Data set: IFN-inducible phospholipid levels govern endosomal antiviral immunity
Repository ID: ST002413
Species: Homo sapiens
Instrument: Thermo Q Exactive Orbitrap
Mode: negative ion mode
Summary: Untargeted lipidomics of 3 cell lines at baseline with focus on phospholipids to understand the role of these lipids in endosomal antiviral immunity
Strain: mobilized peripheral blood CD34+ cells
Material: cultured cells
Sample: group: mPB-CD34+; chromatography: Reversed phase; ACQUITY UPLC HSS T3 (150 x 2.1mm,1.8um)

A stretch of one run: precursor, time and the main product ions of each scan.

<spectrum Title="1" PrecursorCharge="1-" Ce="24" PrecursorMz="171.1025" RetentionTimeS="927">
<mzs>171.1021 154.9469 153.0918 143.1758 127.1120 104.9932 103.9555 89.0233 83.0237 71.0490 54.0612 52.9701</mzs>
<intensities>100.0 15.7 10.3 8.9 26.9 9.5 8.4 12.0 14.4 13.4 7.5 8.9</intensities>
</spectrum>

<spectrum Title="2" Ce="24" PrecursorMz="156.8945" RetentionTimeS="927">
<mzs>156.8942 139.0754 134.8498 116.0703 115.9196 113.9251 113.0960 96.9681 92.0755 83.0167 78.9578 59.0125</mzs>
<intensities>100.0 1.6 1.3 1.6 1.9 2.5 3.4 4.0 1.2 1.3 6.1 10.7</intensities>
</spectrum>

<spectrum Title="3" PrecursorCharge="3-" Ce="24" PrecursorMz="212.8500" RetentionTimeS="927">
<mzs>212.8491 210.8477 181.8567 180.8588 179.8588 178.8581 177.8811 176.8820</mzs>
<intensities>7.3 2.1 18.3 100.0 42.1 35.4 2.1 2.1</intensities>
</spectrum>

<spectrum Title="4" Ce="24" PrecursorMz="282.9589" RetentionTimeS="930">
<mzs>281.2494 223.7863 210.7567 200.9545 135.8593 92.9225 78.9575 59.0123</mzs>
<intensities>67.2 11.4 11.4 100.0 12.9 9.9 21.0 12.4</intensities>
</spectrum>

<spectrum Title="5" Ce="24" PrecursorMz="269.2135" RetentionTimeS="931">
<mzs>269.2146 238.8702 237.8715 236.8704 235.8725 234.8728 219.8605 200.9549 186.9385 59.0126</mzs>
<intensities>9.0 53.5 100.0 53.2 3.2 5.2 3.6 2.2 3.5 5.6</intensities>
</spectrum>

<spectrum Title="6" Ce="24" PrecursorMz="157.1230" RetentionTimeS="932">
<mzs>157.1226 154.9462 116.9272 115.9195 113.9254 113.0957 100.9322 96.9682 78.9575 59.0125 57.0330 52.0289</mzs>
<intensities>100.0 6.3 11.5 49.3 10.6 11.8 14.6 12.1 15.9 66.5 4.8 5.4</intensities>
</spectrum>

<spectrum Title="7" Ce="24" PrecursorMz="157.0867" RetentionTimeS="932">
<mzs>157.0864 116.9274 115.9195 113.9245 113.0960 100.9320 96.9685 78.9578 59.0125</mzs>
<intensities>100.0 31.9 87.3 17.2 19.1 29.8 12.5 38.8 96.4</intensities>
</spectrum>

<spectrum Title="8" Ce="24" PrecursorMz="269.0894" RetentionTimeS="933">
<mzs>267.2327 238.8707 237.8715 236.8707 235.8730 234.8727 219.8605 209.0681 200.9543 186.9388 59.0125</mzs>
<intensities>4.7 16.4 100.0 60.2 3.1 20.7 4.2 2.2 2.6 5.4 12.6</intensities>
</spectrum>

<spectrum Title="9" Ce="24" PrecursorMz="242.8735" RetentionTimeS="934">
<mzs>242.8733 241.2388 241.2173 241.1810 240.8949 240.8710 224.8627 222.8612 162.8933 59.0123 50.0168</mzs>
<intensities>89.7 2.7 35.3 8.6 5.3 100.0 3.6 6.2 2.7 3.0 2.1</intensities>
</spectrum>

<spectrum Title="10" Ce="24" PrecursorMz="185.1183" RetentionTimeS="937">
<mzs>185.1175 183.1387 182.8590 173.2043 158.8925 156.8943 143.9196 142.8965 141.1276 141.0914 140.8995 78.9574</mzs>
<intensities>74.2 20.9 52.1 13.9 25.4 100.0 12.6 12.6 15.1 19.5 59.2 12.4</intensities>
</spectrum>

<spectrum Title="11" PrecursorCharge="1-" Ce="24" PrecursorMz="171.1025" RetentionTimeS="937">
<mzs>171.1024 154.9481 139.9040 127.1118 127.0756 105.0053 89.0230 83.0242 71.0489 59.0125</mzs>
<intensities>100.0 7.2 8.2 28.4 12.8 7.7 7.7 7.7 8.4 7.7</intensities>
</spectrum>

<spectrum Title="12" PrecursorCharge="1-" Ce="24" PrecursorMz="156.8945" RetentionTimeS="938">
<mzs>156.8942 114.9326 113.9249 113.0960 111.0800 96.9683 90.9010 78.9578 59.0125</mzs>
<intensities>100.0 3.1 6.3 8.2 2.9 5.7 2.7 7.1 21.3</intensities>
</spectrum>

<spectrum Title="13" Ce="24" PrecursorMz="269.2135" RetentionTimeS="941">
<mzs>269.2152 267.2336 249.3056 238.8695 237.8709 236.8708 234.8723 168.1625 78.9577 59.0126 50.9614</mzs>
<intensities>48.0 9.9 7.1 55.2 100.0 76.9 7.5 7.2 8.7 64.5 4.9</intensities>
</spectrum>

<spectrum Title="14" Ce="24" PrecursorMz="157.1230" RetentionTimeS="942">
<mzs>157.1226 139.0756 116.9280 115.9195 113.9251 113.0962 113.0600 102.0615 100.9324 96.9686 78.9578 60.0233 59.0125 51.9520</mzs>
<intensities>100.0 6.0 7.5 47.0 12.4 15.7 5.8 4.8 15.5 6.9 11.5 5.1 35.5 4.1</intensities>
</spectrum>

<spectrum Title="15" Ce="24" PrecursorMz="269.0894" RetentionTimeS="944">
<mzs>267.2328 238.8700 237.8715 236.8711 234.8728 186.9391 141.1777 59.0125</mzs>
<intensities>10.6 26.5 100.0 62.3 26.0 18.8 8.1 87.0</intensities>
</spectrum>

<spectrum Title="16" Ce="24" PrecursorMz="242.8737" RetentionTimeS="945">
<mzs>242.8738 241.2177 241.1921 241.1812 240.8706 212.1983 202.9485 168.1043 130.1313 129.0022 112.8629 101.9627 88.9615 63.9370 55.9708</mzs>
<intensities>55.6 100.0 6.3 15.2 45.1 6.4 6.8 7.3 6.1 6.3 6.9 6.8 6.1 5.5 6.6</intensities>
</spectrum>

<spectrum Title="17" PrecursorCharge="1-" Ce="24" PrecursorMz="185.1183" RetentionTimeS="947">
<mzs>185.1180 183.1388 182.8597 179.0049 156.8943 154.0583 140.8994 76.9750</mzs>
<intensities>100.0 13.9 24.2 14.3 37.5 15.1 25.5 12.0</intensities>
</spectrum>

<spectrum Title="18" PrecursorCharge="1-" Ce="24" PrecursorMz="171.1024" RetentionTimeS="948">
<mzs>171.1020 169.0638 127.1118 127.0754 109.0648 89.0234 59.0126</mzs>
<intensities>100.0 8.0 27.7 9.8 9.6 10.0 8.1</intensities>
</spectrum>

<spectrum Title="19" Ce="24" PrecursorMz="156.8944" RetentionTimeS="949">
<mzs>156.8941 155.1056 155.0710 139.0757 113.9250 113.0960 96.9686 79.0963 78.9577 61.9868 61.0683 59.0126 57.0331</mzs>
<intensities>100.0 6.5 10.1 9.7 9.4 22.8 14.7 6.5 12.7 7.5 5.5 42.6 9.1</intensities>
</spectrum>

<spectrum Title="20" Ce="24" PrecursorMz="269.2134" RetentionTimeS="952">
<mzs>269.2130 238.8714 237.8719 236.8710 206.0575 59.0125</mzs>
<intensities>63.2 28.3 62.1 27.9 10.9 100.0</intensities>
</spectrum>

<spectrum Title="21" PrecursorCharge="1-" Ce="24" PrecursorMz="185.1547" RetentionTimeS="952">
<mzs>185.1544 182.8589 156.8940 141.0915 140.8990 53.0426 50.0156</mzs>
<intensities>100.0 16.8 15.5 25.1 13.9 11.0 9.8</intensities>
</spectrum>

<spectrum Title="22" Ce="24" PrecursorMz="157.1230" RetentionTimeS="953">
<mzs>157.1227 155.0704 142.1334 139.0760 115.9196 113.9248 113.0961 111.0800 100.9324 96.9684 78.9572 61.9901 59.0125</mzs>
<intensities>100.0 6.4 5.0 8.5 36.4 6.4 18.8 7.5 13.9 10.2 5.9 4.3 26.1</intensities>
</spectrum>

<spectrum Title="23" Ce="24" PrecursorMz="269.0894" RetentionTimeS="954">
<mzs>267.2339 237.8715 236.8706 236.0306 69.9452 59.0125</mzs>
<intensities>21.3 60.7 38.7 10.8 10.0 100.0</intensities>
</spectrum>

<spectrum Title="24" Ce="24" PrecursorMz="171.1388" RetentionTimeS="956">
<mzs>171.1385 169.1222 133.9324 127.1119 127.0756 125.0961 89.0231 59.0124 57.0328</mzs>
<intensities>100.0 18.0 10.8 43.2 28.6 15.5 20.3 11.4 10.4</intensities>
</spectrum>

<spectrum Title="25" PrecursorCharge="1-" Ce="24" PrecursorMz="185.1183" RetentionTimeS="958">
<mzs>185.1183 183.1021 175.8178 171.0041 156.8939 141.1278 141.0913 140.8988 120.0705 114.1466 56.0361</mzs>
<intensities>100.0 16.0 14.8 13.6 17.7 15.0 17.7 19.5 13.1 13.5 12.5</intensities>
</spectrum>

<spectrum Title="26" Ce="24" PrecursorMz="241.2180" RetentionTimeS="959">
<mzs>241.2174 239.2016</mzs>
<intensities>100.0 6.3</intensities>
</spectrum>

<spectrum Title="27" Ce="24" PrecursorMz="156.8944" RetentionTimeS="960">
<mzs>156.8943 139.0759 113.9255 113.0961 97.0644 96.9684 78.9577 59.0124</mzs>
<intensities>100.0 15.8 16.0 39.2 12.5 24.9 16.6 65.9</intensities>
</spectrum>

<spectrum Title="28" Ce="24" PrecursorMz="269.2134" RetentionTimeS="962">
<mzs>269.2133 238.8710 237.8716 236.8703 186.9387 165.2130 157.0160 59.0126 58.9842</mzs>
<intensities>82.2 18.3 30.4 18.7 16.1 10.9 11.0 100.0 8.8</intensities>
</spectrum>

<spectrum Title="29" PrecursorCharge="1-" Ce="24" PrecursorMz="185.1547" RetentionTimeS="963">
<mzs>185.1544 183.1389 141.0913 134.1167 61.9868 59.0124</mzs>
<intensities>100.0 13.1 17.4 12.8 13.5 14.1</intensities>
</spectrum>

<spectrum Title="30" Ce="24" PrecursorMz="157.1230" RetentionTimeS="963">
<mzs>157.1227 155.1081 139.0752 116.9272 115.9197 113.9251 113.0962 113.0597 100.9324 98.9382 78.9577 71.0489 60.0743 59.0124</mzs>
<intensities>100.0 8.5 5.3 7.0 28.7 11.0 13.9 5.1 8.1 6.8 7.7 4.3 3.9 19.0</intensities>
</spectrum>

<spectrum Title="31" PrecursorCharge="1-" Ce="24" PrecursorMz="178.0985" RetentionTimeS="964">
<mzs>178.0981 160.9594 120.0563 96.9685 95.8829 78.9577 77.0077 65.0132 59.0125 53.9995</mzs>
<intensities>15.8 4.8 7.4 100.0 3.8 15.0 3.7 4.2 9.8 3.3</intensities>
</spectrum>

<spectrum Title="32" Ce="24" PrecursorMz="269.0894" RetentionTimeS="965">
<mzs>267.2347 237.8725 236.8703 208.0211 186.9389 141.0214 95.1244 59.0125</mzs>
<intensities>12.8 31.7 22.5 10.7 15.7 10.9 11.1 100.0</intensities>
</spectrum>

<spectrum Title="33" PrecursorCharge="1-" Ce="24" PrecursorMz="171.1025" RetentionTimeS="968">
<mzs>171.1022 155.9773 127.1121 127.0749 123.1222 71.0490</mzs>
<intensities>100.0 7.3 31.9 10.7 5.4 9.0</intensities>
</spectrum>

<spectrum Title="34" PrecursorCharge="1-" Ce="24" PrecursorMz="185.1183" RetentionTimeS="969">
<mzs>185.1178 183.1393 183.1022 141.0914 115.8581 72.0155 59.0126</mzs>
<intensities>100.0 23.6 14.6 14.1 12.4 11.3 18.6</intensities>
</spectrum>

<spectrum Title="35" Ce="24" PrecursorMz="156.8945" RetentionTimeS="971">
<mzs>156.8943 155.0704 145.8635 139.0759 113.9253 113.0962 111.0806 96.9686 93.9518 85.0280 84.0693 59.0125 57.0332</mzs>
<intensities>100.0 12.1 12.5 27.9 25.3 29.7 19.3 17.1 12.1 11.0 10.7 68.6 12.0</intensities>
</spectrum>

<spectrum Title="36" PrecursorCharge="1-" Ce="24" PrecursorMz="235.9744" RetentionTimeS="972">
<mzs>204.9041 191.9826 116.9277 71.9345 66.0236 59.0125</mzs>
<intensities>8.3 10.1 7.9 6.6 6.0 100.0</intensities>
</spectrum>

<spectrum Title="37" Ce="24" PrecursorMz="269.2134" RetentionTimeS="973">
<mzs>269.2147 267.2327 237.8719 209.0688 186.9376 82.0364 59.0125</mzs>
<intensities>65.9 13.5 12.8 11.1 15.6 10.9 100.0</intensities>
</spectrum>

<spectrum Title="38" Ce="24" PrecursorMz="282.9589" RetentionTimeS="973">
<mzs>281.2493 200.9549 87.9515 78.9579 65.0854 59.0125</mzs>
<intensities>92.0 100.0 13.4 27.3 11.5 21.2</intensities>
</spectrum>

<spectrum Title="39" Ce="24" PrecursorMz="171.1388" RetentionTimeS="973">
<mzs>171.1386 127.1119 127.0757 125.0962 89.0231 57.0331 54.9111</mzs>
<intensities>100.0 33.9 16.8 14.8 21.6 12.1 8.0</intensities>
</spectrum>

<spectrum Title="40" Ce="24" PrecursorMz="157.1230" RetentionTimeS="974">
<mzs>157.1227 139.0754 130.9789 130.0145 115.9195 113.9248 113.0959 100.9323 99.9248 96.9683 75.0081 59.0124 57.0332 52.0157</mzs>
<intensities>100.0 4.2 3.9 4.5 32.5 6.2 11.2 9.1 3.9 10.9 3.8 21.4 4.7 3.6</intensities>
</spectrum>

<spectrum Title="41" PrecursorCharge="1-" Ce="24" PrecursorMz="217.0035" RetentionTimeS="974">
<mzs>217.0029 175.9978 174.9919 96.9683 62.8859 59.0126</mzs>
<intensities>54.4 7.7 76.2 50.9 7.9 100.0</intensities>
</spectrum>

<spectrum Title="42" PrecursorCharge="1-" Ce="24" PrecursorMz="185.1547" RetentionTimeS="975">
<mzs>185.1540 156.8953 141.1275 141.0919 140.8984 83.8759 78.9744 59.0125 57.0333 57.0196</mzs>
<intensities>100.0 17.7 16.7 29.1 16.4 12.5 14.5 22.0 14.8 12.2</intensities>
</spectrum>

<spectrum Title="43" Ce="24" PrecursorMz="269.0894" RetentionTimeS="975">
<mzs>237.8717 187.8528 186.9385 71.9693 59.0125</mzs>
<intensities>19.9 12.2 12.0 8.3 100.0</intensities>
</spectrum>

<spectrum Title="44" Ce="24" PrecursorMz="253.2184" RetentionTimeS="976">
<mzs>253.2191 161.9757 109.8481 67.0564</mzs>
<intensities>100.0 18.2 15.7 16.0</intensities>
</spectrum>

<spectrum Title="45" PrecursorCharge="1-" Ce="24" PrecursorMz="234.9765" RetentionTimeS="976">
<mzs>233.1573 191.9837 81.0122 59.0126 54.9388</mzs>
<intensities>5.8 6.8 4.5 100.0 4.0</intensities>
</spectrum>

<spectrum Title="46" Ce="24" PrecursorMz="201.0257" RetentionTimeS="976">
<mzs>201.0259 199.1700 199.1335 163.8775 159.8930 158.8924 156.8943 141.0073 139.0582 120.9486 116.9276 107.9286 92.9999 78.9578 74.9813 64.0038 59.0126</mzs>
<intensities>31.0 87.9 31.3 12.1 25.8 11.4 15.0 9.5 9.3 9.5 36.8 10.4 9.4 18.2 9.2 9.2 100.0</intensities>
</spectrum>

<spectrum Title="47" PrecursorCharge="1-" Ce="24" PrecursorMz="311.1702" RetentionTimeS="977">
<mzs>234.3170 108.3735 104.4416 82.7853 68.9083</mzs>
<intensities>100.0 99.2 83.6 87.4 81.8</intensities>
</spectrum>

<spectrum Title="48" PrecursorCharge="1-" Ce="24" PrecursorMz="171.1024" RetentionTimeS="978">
<mzs>171.1021 169.1244 169.0858 168.9886 161.9012 127.1116 127.0755 125.0962 89.0233 83.0488 71.0489 59.0126</mzs>
<intensities>100.0 7.6 9.9 7.8 6.9 27.0 9.5 7.5 8.7 7.1 8.5 7.2</intensities>
</spectrum>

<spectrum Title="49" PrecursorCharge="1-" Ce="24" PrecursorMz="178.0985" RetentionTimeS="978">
<mzs>178.0984 153.0301 136.0913 120.0556 100.0943 96.9685 78.9576 59.0124</mzs>
<intensities>18.5 6.3 5.3 9.3 6.1 100.0 19.1 22.5</intensities>
</spectrum>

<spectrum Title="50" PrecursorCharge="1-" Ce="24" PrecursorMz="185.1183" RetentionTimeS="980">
<mzs>185.1177 182.8601 170.8908 59.0124 52.0254</mzs>
<intensities>100.0 19.9 15.6 19.9 12.5</intensities>
</spectrum>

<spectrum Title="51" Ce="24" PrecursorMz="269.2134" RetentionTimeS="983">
<mzs>269.2150 267.2329 246.9435 237.8724 76.9774 59.0126</mzs>
<intensities>78.1 11.7 9.4 13.6 8.9 100.0</intensities>
</spectrum>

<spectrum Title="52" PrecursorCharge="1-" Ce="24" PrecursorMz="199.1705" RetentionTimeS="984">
<mzs>199.1704 156.8943 116.9272 78.9577 59.0126</mzs>
<intensities>100.0 17.6 10.8 20.3 10.6</intensities>
</spectrum>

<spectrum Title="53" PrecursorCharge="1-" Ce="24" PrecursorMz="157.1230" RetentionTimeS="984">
<mzs>157.1227 139.0757 116.9271 115.9195 113.9257 113.0961 100.9327 96.9684 85.0647 72.9916 59.0126 58.9104 57.0332</mzs>
<intensities>100.0 4.3 6.0 43.1 7.1 18.8 13.9 7.8 5.1 3.9 42.3 4.0 4.1</intensities>
</spectrum>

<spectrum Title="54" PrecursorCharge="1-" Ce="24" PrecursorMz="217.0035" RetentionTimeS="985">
<mzs>217.0032 215.0103 192.8239 174.9922 116.9274 96.9684 59.0126</mzs>
<intensities>37.8 6.5 4.0 52.1 3.9 13.9 100.0</intensities>
</spectrum>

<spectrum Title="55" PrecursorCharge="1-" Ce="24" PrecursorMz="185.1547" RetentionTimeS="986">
<mzs>185.1548 141.0914 86.9640 63.9851 59.0124</mzs>
<intensities>100.0 17.1 9.8 13.6 15.1</intensities>
</spectrum>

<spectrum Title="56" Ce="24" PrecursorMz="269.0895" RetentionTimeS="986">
<mzs>267.2321 213.8823 209.0684 190.1953 59.0125</mzs>
<intensities>15.1 11.3 17.7 10.8 100.0</intensities>
</spectrum>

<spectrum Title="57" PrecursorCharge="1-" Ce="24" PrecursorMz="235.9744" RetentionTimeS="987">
<mzs>191.9838 116.9276 110.8508 78.9583 59.0125</mzs>
<intensities>6.1 5.7 2.8 2.8 100.0</intensities>
</spectrum>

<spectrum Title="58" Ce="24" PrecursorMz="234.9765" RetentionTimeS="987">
<mzs>233.1550 207.9526 191.9836 127.1114 73.0882 59.0881 59.0125</mzs>
<intensities>5.3 5.1 6.6 3.1 3.0 2.9 100.0</intensities>
</spectrum>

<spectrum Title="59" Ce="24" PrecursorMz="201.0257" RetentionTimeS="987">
<mzs>201.0252 199.1705 199.1338 159.8934 157.0349 116.9275 78.9577 59.0125 56.9518</mzs>
<intensities>12.3 67.6 25.6 10.8 13.3 33.1 14.5 100.0 6.2</intensities>
</spectrum>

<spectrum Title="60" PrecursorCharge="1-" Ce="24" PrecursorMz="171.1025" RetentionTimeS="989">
<mzs>171.1024 169.0868 127.1120 111.0270 108.8557 92.0744 89.0228</mzs>
<intensities>100.0 11.0 40.1 8.0 7.4 7.5 10.9</intensities>
</spectrum>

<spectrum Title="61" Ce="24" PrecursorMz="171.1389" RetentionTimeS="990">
<mzs>171.1388 127.1119 114.9339 101.9045 89.0233 77.0941 59.0126</mzs>
<intensities>100.0 37.2 10.6 10.9 20.2 10.3 12.0</intensities>
</spectrum>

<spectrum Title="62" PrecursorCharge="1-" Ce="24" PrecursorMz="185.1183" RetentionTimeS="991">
<mzs>185.1180 156.8942 141.1293 141.0913 115.8925</mzs>
<intensities>100.0 21.1 21.8 38.3 17.4</intensities>
</spectrum>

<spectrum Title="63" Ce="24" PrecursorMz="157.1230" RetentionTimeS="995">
<mzs>157.1226 139.0750 116.9272 115.9197 113.0963 111.0805 106.0069 100.9322 97.0645 96.9684 61.9869 61.0221 59.0125 57.0331 56.9445</mzs>
<intensities>100.0 4.8 5.9 37.3 10.6 5.8 4.0 8.7 4.9 7.8 3.7 3.1 26.3 3.7 3.5</intensities>
</spectrum>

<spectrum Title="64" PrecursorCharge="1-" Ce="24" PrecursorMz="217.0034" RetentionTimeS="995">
<mzs>217.0032 215.0099 174.9922 120.1561 96.9682 79.9198 63.9313 60.0158 59.9224 59.0125</mzs>
<intensities>52.4 4.8 60.1 3.4 9.6 2.8 2.9 4.1 2.6 100.0</intensities>
</spectrum>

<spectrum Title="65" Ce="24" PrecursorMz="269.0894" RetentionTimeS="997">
<mzs>267.2335 237.8708 126.1216 91.9197 80.9649 65.9701 59.0125</mzs>
<intensities>11.6 13.6 11.1 9.7 9.9 8.8 100.0</intensities>
</spectrum>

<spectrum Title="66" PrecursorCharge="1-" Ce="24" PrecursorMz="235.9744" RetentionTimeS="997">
<mzs>235.9736 207.9528 191.9839 116.9280 59.0125</mzs>
<intensities>3.3 2.4 7.3 2.2 100.0</intensities>
</spectrum>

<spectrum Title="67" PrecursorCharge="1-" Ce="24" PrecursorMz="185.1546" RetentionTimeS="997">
<mzs>185.1546 183.1394 141.1275 141.0911 117.8830 59.0125</mzs>
<intensities>100.0 25.0 28.6 22.8 14.7 26.6</intensities>
</spectrum>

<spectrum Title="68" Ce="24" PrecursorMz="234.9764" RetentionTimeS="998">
<mzs>234.9770 207.9524 197.0556 191.9836 59.0125</mzs>
<intensities>2.9 5.3 2.1 8.4 100.0</intensities>
</spectrum>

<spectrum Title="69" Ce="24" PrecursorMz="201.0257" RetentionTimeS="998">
<mzs>201.0254 199.1705 199.1336 159.8937 157.0349 116.9276 97.0580 78.9579 59.0125</mzs>
<intensities>27.2 43.3 19.0 17.1 11.6 10.1 6.7 13.6 100.0</intensities>
</spectrum>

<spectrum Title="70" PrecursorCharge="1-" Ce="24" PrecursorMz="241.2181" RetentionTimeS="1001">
<mzs>241.2177 59.0126</mzs>
<intensities>100.0 9.2</intensities>
</spectrum>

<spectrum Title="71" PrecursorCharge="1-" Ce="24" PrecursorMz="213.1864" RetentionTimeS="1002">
<mzs>213.1859 180.8578 179.8571 169.1595 168.9198 78.9576 59.0126</mzs>
<intensities>100.0 17.3 7.2 7.3 5.6 8.7 9.7</intensities>
</spectrum>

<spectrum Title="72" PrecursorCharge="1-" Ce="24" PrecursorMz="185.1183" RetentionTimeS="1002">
<mzs>185.1175 183.1391 85.9719</mzs>
<intensities>100.0 12.7 13.3</intensities>
</spectrum>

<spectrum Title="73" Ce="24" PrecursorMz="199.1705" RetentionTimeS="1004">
<mzs>199.1701 156.8933 78.9578 77.0857 65.0660 59.0126</mzs>
<intensities>100.0 10.5 10.0 5.9 6.3 12.7</intensities>
</spectrum>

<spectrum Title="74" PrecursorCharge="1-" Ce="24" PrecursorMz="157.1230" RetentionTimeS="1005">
<mzs>157.1227 145.0549 115.9197 113.9252 113.0961 100.9324 96.9686 59.0125 57.0332 54.9474</mzs>
<intensities>100.0 4.1 26.7 6.9 17.3 6.4 8.0 28.7 4.0 2.9</intensities>
</spectrum>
